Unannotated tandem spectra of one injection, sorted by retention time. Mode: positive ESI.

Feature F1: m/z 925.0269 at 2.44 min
(147.9983,38)
(226.9564,38)
(376.8820,43)
(386.0522,39)
(491.8626,38)
(548.1111,38)
(565.9584,39)
(574.4384,48)
(594.9797,33)
(641.3248,40)
(677.9770,50)
(679.0725,33)
(686.2095,43)
(696.7617,34)
(713.6627,41)
(728.3320,34)
(789.9747,33)
(832.0821,47)
(861.3102,34)
(868.0380,42)
(919.5356,45)
(922.0106,999)
(922.1312,69)
(922.4881,34)
(922.5997,36)
(922.6815,33)
(923.0071,414)
(925.0178,70)

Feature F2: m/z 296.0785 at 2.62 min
(107.0591,216)
(134.0582,999)
(135.0635,473)
(136.0512,258)
(136.0733,338)
(137.1301,211)
(146.0709,230)
(147.0776,258)
(160.9794,305)
(160.9981,263)
(162.0905,253)
(184.1113,277)
(191.9212,230)
(207.9730,244)
(214.9203,333)
(216.0315,239)
(226.9595,220)
(230.0874,272)
(236.0495,295)
(243.0453,244)
(251.8169,305)
(258.2506,244)
(273.0356,281)
(274.9126,239)
(277.0312,497)
(287.0982,220)
(288.8842,239)
(294.1538,361)

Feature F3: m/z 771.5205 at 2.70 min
(120.0782,216)
(149.8703,229)
(159.1053,247)
(199.9917,216)
(276.0441,286)
(278.2112,264)
(292.9494,242)
(298.0211,220)
(373.0412,282)
(391.2846,238)
(422.2396,224)
(454.0082,255)
(459.7790,268)
(483.2482,229)
(483.7776,238)
(497.3177,220)
(507.2300,233)
(509.3247,348)
(573.4164,255)
(574.4052,343)
(595.3973,894)
(596.4008,999)
(602.5256,282)
(611.3873,291)
(613.4010,238)
(615.8573,277)
(653.7995,238)
(658.9118,304)

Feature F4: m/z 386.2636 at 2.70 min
(121.9868,410)
(125.0936,529)
(158.1150,999)
(171.1030,436)
(174.1167,529)
(177.1091,589)
(181.0172,418)
(183.7875,453)
(206.0380,589)
(238.1939,546)
(271.1419,410)
(273.3183,461)
(288.8774,427)
(291.9967,461)
(295.9981,436)
(300.6992,495)
(304.2156,555)
(304.7097,862)
(305.2075,538)
(316.8739,470)
(333.9812,487)
(342.9448,444)
(349.1438,521)
(360.0870,453)
(383.2605,418)
(384.1896,726)
(384.2524,794)
(384.3577,444)

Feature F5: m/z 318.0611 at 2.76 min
(101.0665,573)
(107.0488,749)
(128.0571,529)
(213.0939,690)
(215.9028,999)
(242.1063,646)
(245.2586,661)
(248.8987,705)
(253.2174,823)
(256.8234,969)
(257.7137,676)
(270.0619,837)
(276.9681,793)
(277.0692,632)
(295.9810,969)
(301.1305,867)
(302.0150,764)
(308.2426,676)
(316.1978,602)

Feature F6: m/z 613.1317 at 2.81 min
(134.0559,71)
(148.9826,67)
(164.0186,76)
(172.1194,60)
(198.0242,64)
(207.0645,60)
(228.8216,84)
(237.9848,68)
(255.9315,92)
(262.0274,80)
(291.1440,82)
(298.9526,60)
(304.2805,80)
(317.0758,77)
(318.0518,999)
(319.0547,170)
(320.0520,123)
(320.1619,64)
(324.0574,63)
(334.0103,60)
(361.9393,61)
(385.7241,72)
(444.9734,94)
(462.5651,72)
(463.0866,63)
(464.9810,59)
(489.5403,67)
(490.3726,67)

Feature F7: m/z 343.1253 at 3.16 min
(158.9748,599)
(160.1988,658)
(181.0601,576)
(187.0165,658)
(187.9127,635)
(188.9177,423)
(190.0488,458)
(220.9691,494)
(222.2456,529)
(229.0438,999)
(240.2341,741)
(262.0853,458)
(263.9987,694)
(266.0359,494)
(267.0656,576)
(269.1897,541)
(275.0313,576)
(277.0310,717)
(278.0187,705)
(283.1877,470)
(284.8943,517)
(287.1588,529)
(299.1624,529)
(301.0787,506)
(302.0392,635)
(325.1650,541)
(327.1951,635)
(328.0810,494)

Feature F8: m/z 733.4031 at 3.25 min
(133.9775,60)
(156.9893,45)
(158.9622,47)
(184.0733,51)
(185.0681,40)
(261.1842,46)
(263.0524,63)
(292.1295,999)
(293.0992,40)
(293.1343,103)
(331.1512,40)
(377.9952,48)
(404.2212,77)
(426.2430,47)
(428.2869,41)
(464.2350,126)
(465.9896,39)
(466.2516,44)
(487.8380,46)
(496.6661,54)
(523.2703,48)
(557.8932,40)
(572.9230,70)
(576.5097,44)
(592.7204,39)
(594.1259,43)
(644.8817,56)
(731.1481,47)

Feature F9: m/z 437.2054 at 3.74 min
(195.9999,874)
(198.0328,874)
(198.9073,859)
(216.9040,687)
(226.9499,734)
(237.0043,734)
(247.1569,749)
(256.9958,796)
(285.9736,734)
(287.1119,562)
(299.1696,578)
(303.1158,687)
(306.8752,547)
(310.1565,718)
(312.0339,859)
(355.9690,734)
(358.2473,672)
(375.2621,749)
(386.9875,734)
(396.9289,999)
(397.1787,734)
(399.1716,578)
(400.3570,906)
(408.9454,937)
(410.3628,578)
(435.2615,672)
(435.6642,609)

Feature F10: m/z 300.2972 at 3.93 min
(98.8825,30)
(106.0674,36)
(125.0138,54)
(128.1114,28)
(130.9326,25)
(131.9933,25)
(139.1495,25)
(149.9753,27)
(156.1880,25)
(207.7841,32)
(211.1790,29)
(211.2012,33)
(236.1477,27)
(239.2364,30)
(241.0762,32)
(242.8907,33)
(247.2447,27)
(252.2695,135)
(257.2483,27)
(264.2643,75)
(265.2421,26)
(266.2182,33)
(266.7021,29)
(270.8706,27)
(275.0121,34)
(282.2789,999)
(283.2819,228)
(284.2853,52)

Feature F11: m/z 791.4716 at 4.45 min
(184.0734,75)
(185.0792,58)
(191.2026,65)
(229.1981,65)
(259.0956,74)
(347.1952,58)
(365.2286,58)
(406.3344,91)
(407.1329,62)
(407.2173,999)
(408.2226,236)
(408.2778,75)
(409.2373,86)
(410.0727,60)
(412.0532,63)
(425.2315,118)
(438.2635,63)
(614.4072,69)
(648.2974,73)
(650.6703,63)
(665.6914,70)
(666.3589,58)
(711.0404,70)
(746.8223,75)
(777.7737,71)
(787.6982,70)
(788.5947,97)
(789.6213,85)

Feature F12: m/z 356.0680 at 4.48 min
(97.1041,812)
(129.0543,624)
(138.8152,999)
(143.9937,525)
(144.9838,612)
(183.9793,525)
(209.1829,662)
(222.2726,737)
(224.8576,550)
(240.9225,650)
(241.0028,450)
(267.1082,612)
(268.8996,512)
(269.8923,587)
(271.1456,650)
(278.1817,475)
(301.9636,650)
(313.2004,537)
(334.1307,562)
(338.3004,650)
(340.0701,587)
(354.4019,487)

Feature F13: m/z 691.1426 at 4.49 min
(226.8818,21)
(249.0121,21)
(269.9577,20)
(272.9339,21)
(283.1077,20)
(338.0662,22)
(342.8200,22)
(348.6686,21)
(355.8956,26)
(356.0567,999)
(357.0607,191)
(357.2315,20)
(358.0543,694)
(359.0582,146)
(359.2536,20)
(359.3290,22)
(360.0514,78)
(446.0700,21)

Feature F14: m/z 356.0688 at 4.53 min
(177.1517,845)
(179.0687,707)
(204.1208,707)
(213.1407,661)
(225.0366,707)
(228.2053,799)
(242.9308,677)
(245.1032,953)
(248.0962,645)
(249.2758,999)
(251.0853,876)
(255.2162,723)
(257.0087,677)
(258.8011,645)
(273.9999,784)
(278.0409,753)
(279.0351,753)
(287.0345,815)
(290.9034,707)
(313.3075,645)
(325.2767,876)
(329.1960,922)
(333.1350,799)
(333.1968,645)
(333.4111,876)
(337.2802,753)
(343.0595,999)
(353.1969,922)

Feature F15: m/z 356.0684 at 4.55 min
(97.9884,779)
(147.1021,793)
(149.0072,984)
(158.9651,705)
(162.1364,793)
(166.0381,911)
(181.0739,896)
(189.8654,881)
(216.0320,823)
(219.8472,867)
(261.8186,911)
(266.8322,749)
(271.8342,999)
(272.7140,852)
(273.7927,690)
(277.0284,719)
(279.0320,705)
(280.0254,793)
(284.2472,734)
(289.6800,705)
(300.0791,911)
(315.9792,823)
(325.0797,808)
(333.8547,852)
(335.1792,764)
(344.0739,867)
(352.0876,676)
(352.9430,719)

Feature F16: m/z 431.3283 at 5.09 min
(95.0856,559)
(105.0698,591)
(106.0735,623)
(109.0986,526)
(123.0705,559)
(133.0996,634)
(135.0785,570)
(157.1018,526)
(175.1082,645)
(183.1195,613)
(213.1738,602)
(215.1497,559)
(235.1795,570)
(237.1832,559)
(251.1768,559)
(307.2066,516)
(307.6985,699)
(310.2654,559)
(334.1563,580)
(368.3228,645)
(368.8805,526)
(377.2879,623)
(378.3984,677)
(392.8650,827)
(395.2959,999)
(401.9672,591)
(402.9211,613)
(413.3044,817)

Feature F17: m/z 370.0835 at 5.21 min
(125.1270,610)
(159.9648,680)
(161.1370,833)
(192.0646,930)
(197.0792,625)
(206.1751,736)
(217.2057,819)
(229.1920,805)
(231.0783,666)
(255.2286,638)
(257.2286,819)
(260.9626,638)
(262.2465,625)
(267.9964,610)
(271.1813,874)
(276.9948,652)
(296.1318,943)
(316.3820,638)
(318.7254,680)
(326.3070,819)
(327.1881,874)
(329.8710,763)
(339.4098,638)
(342.9855,680)
(343.9035,874)
(347.2914,749)
(357.8406,999)
(367.2616,847)

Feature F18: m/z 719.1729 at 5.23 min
(151.1958,67)
(159.1079,64)
(161.0410,70)
(184.0746,50)
(226.9446,58)
(257.0595,82)
(258.8809,62)
(259.9480,73)
(262.9203,64)
(266.7082,73)
(313.6700,72)
(340.1987,55)
(349.8209,79)
(366.2367,80)
(369.8359,58)
(370.0724,999)
(371.0783,336)
(371.2184,57)
(372.0712,636)
(374.0635,93)
(375.0268,52)
(375.0817,70)
(388.0761,69)
(396.8019,53)
(481.2300,58)
(561.3158,67)
(568.7263,78)
(658.4321,54)

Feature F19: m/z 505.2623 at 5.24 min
(158.0481,239)
(162.0120,255)
(164.9143,223)
(166.8823,218)
(174.7975,276)
(206.8700,223)
(227.9528,218)
(334.2106,245)
(334.7163,239)
(354.9225,223)
(362.8751,282)
(370.0771,330)
(371.0690,234)
(372.0780,287)
(373.0723,271)
(380.7702,372)
(384.8028,229)
(401.9149,229)
(406.9081,255)
(412.8653,260)
(437.2352,287)
(461.1823,999)
(462.2056,303)
(477.2233,223)
(478.7065,234)
(481.6536,266)
(481.7453,213)
(502.4340,234)

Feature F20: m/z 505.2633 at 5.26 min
(108.9261,512)
(117.0153,462)
(157.0443,719)
(265.0797,396)
(283.1744,413)
(288.9215,413)
(292.2077,487)
(299.0869,462)
(326.7205,388)
(336.2431,388)
(341.2339,446)
(382.8071,438)
(414.1477,405)
(431.8272,429)
(433.9756,446)
(441.1795,413)
(446.2209,405)
(452.4414,561)
(461.1854,999)
(461.9404,421)
(463.1855,438)
(466.1704,545)
(469.1994,429)
(475.1986,487)
(476.1894,405)
(477.2319,396)
(487.2938,504)
(494.8061,421)

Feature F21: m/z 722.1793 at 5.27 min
(97.1001,75)
(158.9599,44)
(163.9219,50)
(184.0749,49)
(184.8897,54)
(245.3024,62)
(270.8499,46)
(276.7498,54)
(312.2834,46)
(347.8738,45)
(355.3948,55)
(370.0733,649)
(370.1268,51)
(371.0773,202)
(372.0709,999)
(373.0731,272)
(374.0717,416)
(389.0488,46)
(400.2096,45)
(447.9457,56)
(462.1371,45)
(580.7552,52)
(612.6625,50)
(626.4937,50)
(629.7447,45)
(672.0457,45)
(674.9940,60)
(675.7488,52)

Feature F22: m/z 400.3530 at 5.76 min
(144.0987,285)
(149.1285,408)
(162.9453,326)
(199.0746,802)
(233.0180,414)
(239.2361,360)
(251.7728,367)
(272.9305,326)
(272.9930,387)
(273.1836,387)
(276.9055,340)
(280.1627,285)
(296.2894,380)
(299.1586,999)
(312.0514,353)
(337.1448,292)
(341.2195,428)
(341.2744,313)
(353.8513,326)
(357.1448,299)
(364.0888,408)
(371.1763,394)
(372.1390,333)
(376.1026,353)
(377.0176,401)
(381.4382,448)
(382.9901,340)
(398.1585,299)

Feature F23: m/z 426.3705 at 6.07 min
(135.1244,886)
(142.1633,802)
(147.0871,704)
(173.9958,802)
(192.1029,732)
(199.1286,859)
(214.0241,704)
(259.0342,816)
(262.2526,661)
(270.1892,661)
(280.8187,690)
(288.2418,788)
(289.1071,718)
(297.0771,690)
(298.2063,760)
(313.2117,873)
(320.9630,704)
(338.8085,661)
(359.8753,774)
(365.0911,647)
(367.1506,718)
(367.2796,999)
(403.7631,859)
(422.2923,718)
(422.7136,718)
(423.1964,661)
(423.2537,844)
(424.3434,704)

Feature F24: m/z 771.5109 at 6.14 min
(152.1539,301)
(184.0739,977)
(197.9711,258)
(222.0856,252)
(231.8744,333)
(283.8511,295)
(313.2816,322)
(320.2529,736)
(320.2902,290)
(335.2625,279)
(339.2893,999)
(471.1320,263)
(473.0903,510)
(487.2498,285)
(582.9819,274)
(601.5224,408)
(615.6898,252)
(653.7541,328)
(680.6760,252)
(689.7272,301)
(693.4315,328)
(702.4824,290)
(738.2292,285)
(749.1671,295)
(754.7592,295)
(767.5536,263)
(768.4138,306)
(768.6619,355)

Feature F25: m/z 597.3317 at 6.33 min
(184.0737,79)
(198.0133,65)
(200.1073,84)
(203.1357,66)
(214.1207,72)
(291.1478,77)
(328.9433,73)
(336.8346,70)
(355.8491,74)
(361.8981,87)
(469.2429,74)
(470.1742,65)
(484.9473,66)
(485.2321,65)
(506.7872,82)
(512.4777,88)
(525.3344,76)
(529.3704,65)
(529.5750,74)
(533.6346,66)
(535.0327,83)
(554.7274,63)
(555.0366,83)
(555.5945,73)
(557.7444,66)
(584.6601,79)
(594.3257,69)
(595.3797,999)

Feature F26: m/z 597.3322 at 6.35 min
(156.0709,47)
(289.1752,45)
(291.1408,39)
(303.0984,39)
(315.2436,43)
(320.2546,44)
(327.9299,40)
(353.2976,57)
(357.9799,58)
(376.2106,67)
(438.1925,40)
(465.4834,49)
(475.7901,47)
(480.9028,61)
(492.3574,54)
(509.2891,58)
(519.9855,42)
(533.9606,43)
(555.2144,44)
(563.5382,47)
(567.8490,39)
(571.7622,41)
(577.2509,47)
(589.1469,50)
(593.8210,40)
(595.3788,999)
(595.6064,49)
(595.7230,46)

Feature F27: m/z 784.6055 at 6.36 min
(125.0002,60)
(133.1017,72)
(146.9788,67)
(155.1849,85)
(184.0727,999)
(266.8805,88)
(277.2432,72)
(295.1945,85)
(341.3038,61)
(343.8224,67)
(350.9531,81)
(360.8427,64)
(361.0884,86)
(420.8429,58)
(436.8401,81)
(441.2505,81)
(465.2345,61)
(618.1953,70)
(641.7588,58)
(658.0495,77)
(675.1542,77)
(694.1862,66)
(781.5622,85)

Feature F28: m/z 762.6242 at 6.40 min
(125.0018,100)
(131.1624,90)
(166.0612,75)
(184.0739,999)
(185.0751,161)
(186.0743,90)
(292.2452,80)
(309.1342,87)
(340.2835,78)
(356.8967,73)
(485.3458,75)
(522.0746,85)
(591.3607,75)
(600.7643,90)
(624.3494,78)
(659.3005,75)
(674.8286,95)
(686.3196,87)
(701.6779,83)
(749.5322,75)
(758.5687,166)
(759.4398,78)
(759.5807,125)
(759.6553,82)
(759.8825,75)
(760.3228,125)
(760.4929,85)
(760.5841,330)

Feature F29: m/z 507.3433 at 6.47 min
(136.9902,692)
(140.0694,692)
(150.8240,730)
(171.0664,576)
(191.0923,820)
(207.0929,602)
(242.1835,653)
(251.2109,768)
(292.9696,679)
(304.9017,576)
(333.2070,653)
(337.1042,589)
(342.1050,563)
(344.1541,666)
(360.1698,589)
(361.1673,641)
(421.2178,589)
(432.5132,627)
(439.8009,551)
(441.1580,679)
(449.7913,948)
(450.8340,576)
(463.2577,653)
(469.3237,615)
(472.2505,627)
(476.3146,627)
(504.1382,666)
(505.3450,999)

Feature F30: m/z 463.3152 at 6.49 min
(133.9868,701)
(155.0981,835)
(165.0854,745)
(166.0916,865)
(169.0145,835)
(174.1010,730)
(223.1393,775)
(227.1994,880)
(227.8776,790)
(232.1380,805)
(246.8315,999)
(259.8902,716)
(306.1853,865)
(319.1695,745)
(341.6676,730)
(380.2189,850)
(381.1117,790)
(382.9160,701)
(385.9235,730)
(397.2934,894)
(411.2133,730)
(429.7624,730)
(430.9552,716)
(445.0616,730)
(445.8090,701)
(448.6827,730)
(451.2486,790)
(461.2990,745)

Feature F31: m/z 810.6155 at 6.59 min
(121.0679,139)
(184.0701,999)
(241.0984,98)
(247.2412,82)
(253.0909,102)
(263.2301,70)
(291.2291,80)
(346.9764,86)
(392.3008,109)
(455.2005,88)
(489.7430,102)
(493.2230,127)
(494.8415,80)
(498.9215,80)
(521.8563,90)
(524.1085,82)
(559.2673,74)
(562.8771,86)
(613.7266,70)
(627.5248,72)
(661.2482,78)
(725.5808,111)
(760.1746,82)
(760.8110,131)
(806.4355,80)
(807.5489,86)
(808.0069,70)
(808.5695,64)

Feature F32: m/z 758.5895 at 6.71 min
(142.1803,61)
(177.1650,51)
(184.0727,999)
(185.0724,180)
(186.0766,49)
(335.0151,78)
(339.2452,100)
(339.2913,118)
(340.2904,79)
(369.8478,63)
(428.2630,86)
(430.9186,72)
(452.7127,72)
(455.1033,83)
(478.0803,58)
(563.9308,61)
(566.4565,54)
(571.8770,49)
(576.5156,104)
(606.9395,51)
(640.2886,49)
(676.3236,50)
(699.7122,49)
(737.8787,75)
(738.7274,60)
(752.9901,50)

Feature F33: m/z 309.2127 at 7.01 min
(98.0985,715)
(100.9166,801)
(149.0191,641)
(158.9749,555)
(160.9729,641)
(173.0134,592)
(177.0060,617)
(183.1489,555)
(190.9880,567)
(198.8848,518)
(206.9730,493)
(207.9645,468)
(211.9687,678)
(214.0303,468)
(220.0947,629)
(225.9148,468)
(242.1034,801)
(248.0866,592)
(254.8665,555)
(272.8746,481)
(273.7363,506)
(274.9721,555)
(276.0717,715)
(277.0416,777)
(278.0322,456)
(290.2046,468)
(302.1189,530)
(307.1627,999)

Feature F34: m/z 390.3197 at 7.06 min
(100.9885,805)
(107.9957,805)
(167.0338,954)
(184.0707,850)
(185.0762,790)
(198.9407,954)
(201.0396,656)
(229.2460,731)
(238.0833,865)
(248.8704,582)
(262.2538,969)
(276.0880,641)
(287.0576,865)
(299.8648,805)
(313.1978,701)
(317.0757,701)
(321.2092,776)
(331.8503,865)
(360.3890,835)
(362.0111,776)
(371.2411,999)
(372.2193,582)
(373.0104,582)
(384.8258,611)
(384.9038,805)
(387.3237,641)
(387.3785,597)
(388.2635,641)

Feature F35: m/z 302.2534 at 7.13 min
(111.1194,481)
(133.1018,445)
(138.0895,638)
(138.9770,590)
(149.1383,710)
(163.1512,469)
(199.0589,530)
(203.1158,469)
(219.0100,542)
(227.0707,481)
(243.1169,542)
(249.1628,578)
(256.7696,686)
(259.0861,458)
(260.1247,445)
(261.0046,710)
(261.1911,458)
(271.9849,735)
(275.0449,602)
(278.8856,590)
(280.0164,481)
(280.8693,999)
(291.9869,710)
(292.0447,674)
(293.8051,494)
(300.2371,481)
(300.2839,530)
(300.7306,518)

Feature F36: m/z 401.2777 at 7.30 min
(130.0302,586)
(137.0487,563)
(162.9453,551)
(173.1181,460)
(177.1622,517)
(193.2023,723)
(218.0130,586)
(228.8759,517)
(241.1695,471)
(246.9473,482)
(261.0334,574)
(269.1083,620)
(281.2461,517)
(295.2048,482)
(299.9478,505)
(307.1750,666)
(319.1985,597)
(322.2052,528)
(336.2979,643)
(344.6937,563)
(357.2276,586)
(360.2610,540)
(360.9637,758)
(364.2101,689)
(365.8334,586)
(398.7861,517)
(399.2598,689)
(399.2985,999)

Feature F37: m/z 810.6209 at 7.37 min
(104.1072,114)
(139.0167,116)
(146.9836,122)
(184.0720,999)
(185.0759,83)
(221.1555,85)
(265.2578,91)
(319.2192,89)
(337.2798,85)
(339.2118,85)
(339.2961,87)
(473.2762,99)
(473.8390,77)
(486.8062,81)
(528.8329,97)
(529.1533,83)
(599.4384,89)
(602.8724,85)
(605.5416,215)
(606.5493,87)
(617.9130,101)
(627.5709,101)
(673.3974,81)
(733.4312,81)
(753.5515,85)
(757.2916,83)
(807.5328,95)
(807.5787,134)

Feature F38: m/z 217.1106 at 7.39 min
(119.0840,688)
(171.0927,513)
(174.0853,648)
(176.9795,526)
(197.0094,594)
(201.0821,756)
(204.0667,823)
(206.9701,999)
(209.9057,878)
(215.0531,526)
(215.1319,580)

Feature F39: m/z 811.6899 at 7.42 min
(124.9958,77)
(146.9785,124)
(148.9852,73)
(158.9650,87)
(172.1144,89)
(184.0722,999)
(185.0801,101)
(226.9567,91)
(313.2792,91)
(320.8781,81)
(331.9885,87)
(445.2719,86)
(461.7995,82)
(486.3063,76)
(493.1216,89)
(497.5761,79)
(555.8054,69)
(568.8975,91)
(584.8043,101)
(605.5475,139)
(628.8765,99)
(631.6236,76)
(645.7772,77)
(655.8214,89)
(751.5076,71)
(768.8885,97)
(807.6422,71)
(809.6062,89)

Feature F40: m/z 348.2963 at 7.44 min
(115.0074,608)
(156.7999,753)
(158.9848,869)
(196.0804,811)
(199.1821,666)
(200.8789,594)
(228.0758,826)
(259.0760,681)
(269.9932,579)
(292.1395,652)
(296.3679,869)
(300.9165,681)
(308.2670,652)
(309.1479,608)
(309.2108,608)
(312.9409,869)
(316.1907,912)
(335.2950,521)
(338.7611,999)
(345.1884,811)
(346.0280,623)

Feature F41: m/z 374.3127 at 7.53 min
(135.1108,587)
(156.9845,624)
(165.0140,662)
(208.0191,687)
(214.8695,450)
(226.1931,574)
(245.9355,549)
(257.0469,687)
(257.7204,462)
(260.0155,437)
(268.3126,500)
(285.8189,812)
(304.0865,487)
(304.2392,637)
(308.6867,762)
(315.2614,675)
(321.3345,999)
(328.0778,512)
(328.8494,500)
(333.1350,687)
(334.1816,699)
(337.9894,450)
(347.2138,549)
(360.8920,574)
(368.1584,537)
(372.2030,462)
(372.2428,512)
(372.7804,662)

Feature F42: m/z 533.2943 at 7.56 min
(165.0856,176)
(231.0936,176)
(239.9754,170)
(342.1757,170)
(347.1962,199)
(354.6678,186)
(369.2001,180)
(371.3145,164)
(375.2892,189)
(379.7733,167)
(380.2426,170)
(380.2775,183)
(381.1898,173)
(388.7823,180)
(394.1396,176)
(400.7872,164)
(406.1541,173)
(420.1562,167)
(433.1554,999)
(434.1521,470)
(447.1627,271)
(453.9579,176)
(458.2664,189)
(477.0627,252)
(485.4469,167)
(497.2657,230)
(512.5497,199)
(529.1035,167)

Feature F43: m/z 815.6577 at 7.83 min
(99.8841,100)
(105.9752,100)
(125.0004,82)
(135.1155,103)
(184.0732,999)
(185.0755,79)
(186.0794,115)
(198.9664,72)
(223.0862,79)
(226.9447,84)
(319.8137,72)
(463.2246,75)
(477.2042,70)
(477.9238,89)
(486.1137,84)
(535.2401,84)
(562.2786,73)
(641.3414,77)
(650.4476,75)
(680.7237,84)
(736.5663,86)
(772.1364,86)
(792.6539,73)
(811.5356,94)
(811.5984,108)
(812.5640,77)
(812.6708,208)
(813.4772,94)

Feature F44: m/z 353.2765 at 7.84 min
(153.1175,671)
(157.0095,602)
(157.0394,698)
(161.1396,999)
(181.1219,793)
(187.0521,629)
(205.0456,739)
(221.0137,712)
(228.0400,561)
(245.2246,643)
(249.1031,753)
(252.8443,821)
(283.0876,602)
(295.8308,616)
(302.2990,602)
(311.7072,616)
(318.1576,684)
(321.7519,725)
(330.0411,698)
(331.2096,602)
(331.3151,657)
(335.2991,575)
(338.3388,712)
(339.2598,575)
(347.7516,725)
(350.4279,616)
(351.1918,547)
(351.3298,588)

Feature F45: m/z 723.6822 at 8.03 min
(179.1326,30)
(184.0714,157)
(243.7905,32)
(256.9928,32)
(282.2776,69)
(300.9687,32)
(301.0723,35)
(301.2524,999)
(301.3757,38)
(301.7542,287)
(302.2567,75)
(302.7633,36)
(303.2467,31)
(304.2655,50)
(310.2636,53)
(362.1518,50)
(408.2780,29)
(441.8855,179)
(442.3936,181)
(442.8912,77)
(443.3968,42)
(444.1745,35)
(581.9453,40)
(582.5244,315)
(583.0227,259)
(583.5237,213)
(584.0320,71)
(585.0065,48)

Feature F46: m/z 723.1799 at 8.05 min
(172.1171,121)
(184.0739,574)
(301.2532,999)
(301.7541,488)
(304.2618,195)
(362.1522,222)
(372.2007,124)
(373.2095,371)
(441.2946,630)
(441.8862,580)
(441.9282,153)
(442.3882,369)
(442.9199,153)
(443.3932,155)
(443.8877,130)
(444.1754,165)
(444.3992,126)
(445.1838,207)
(460.3984,138)
(549.4803,178)
(550.4738,258)
(561.9575,140)
(582.5249,806)
(583.0276,490)
(583.5258,398)
(584.0228,220)
(720.5878,281)
(721.5931,333)

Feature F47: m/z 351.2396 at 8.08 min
(99.8741,249)
(119.0840,160)
(137.1325,153)
(160.1209,153)
(169.1025,178)
(187.0629,263)
(191.9185,171)
(233.1486,174)
(247.2288,124)
(258.8810,153)
(264.2609,235)
(282.9636,196)
(289.2159,181)
(295.2766,153)
(301.2516,196)
(305.8792,174)
(311.1629,199)
(328.4021,132)
(331.3000,142)
(334.3161,139)
(335.2880,142)
(339.2110,345)
(349.1329,132)
(349.1835,999)
(349.2408,178)

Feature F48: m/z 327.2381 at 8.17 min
(117.9253,803)
(128.9864,786)
(129.0474,999)
(132.0846,803)
(236.7409,639)
(268.2734,655)
(275.1503,622)
(285.3010,917)
(289.2869,770)
(298.7602,705)
(303.2889,590)
(305.2427,573)
(311.2365,655)
(325.2648,622)
(325.3157,672)

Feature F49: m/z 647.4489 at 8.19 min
(100.8627,32)
(126.0144,30)
(180.0790,26)
(181.0444,30)
(184.1276,28)
(219.1630,32)
(268.2962,27)
(289.0095,27)
(295.3313,31)
(299.1385,29)
(299.7686,31)
(328.2074,39)
(338.2380,30)
(343.1945,999)
(344.1987,307)
(344.2357,32)
(345.2007,40)
(346.1931,28)
(347.1804,46)
(349.2115,29)
(355.1324,27)
(361.2050,317)
(362.2093,43)
(363.1620,47)
(363.2920,29)
(365.1411,31)
(367.1714,29)
(632.6288,27)

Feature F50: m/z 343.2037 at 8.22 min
(98.1084,265)
(133.0972,302)
(135.1207,281)
(137.0627,265)
(148.1219,281)
(149.1334,281)
(155.1478,297)
(158.9298,367)
(163.1485,265)
(175.1080,286)
(187.0167,302)
(205.2023,275)
(235.1244,275)
(235.1699,729)
(255.1017,297)
(282.2799,999)
(283.2794,313)
(287.2363,275)
(288.1748,313)
(301.7570,535)
(303.1435,275)
(304.2613,421)
(305.2516,529)
(306.2447,313)
(310.2616,389)
(327.2071,351)
(328.1895,292)
(341.3175,497)

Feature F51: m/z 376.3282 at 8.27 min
(132.9917,612)
(151.9921,624)
(153.9977,549)
(163.1461,762)
(227.0378,712)
(231.0877,525)
(235.1581,612)
(256.1165,525)
(267.9381,475)
(275.0647,562)
(278.2581,500)
(289.2872,487)
(292.7831,999)
(298.7467,737)
(302.9636,649)
(310.2759,475)
(322.2268,549)
(326.6633,687)
(335.2227,612)
(339.2856,525)
(339.4029,612)
(341.3151,774)
(345.3629,649)
(358.1572,537)
(371.3147,537)
(374.1917,549)
(374.2887,637)
(374.7807,862)

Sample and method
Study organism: Homo sapiens
MS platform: maXis
Preparation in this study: Samples extracted with ethyl acetate or methanol; analysed by LC-MS/MS on a maXis qTOF instrument.
Extract: ethyl acetate
Clinical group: cystic fibrosis
Data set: Lung cysticFibrosis tandemMS
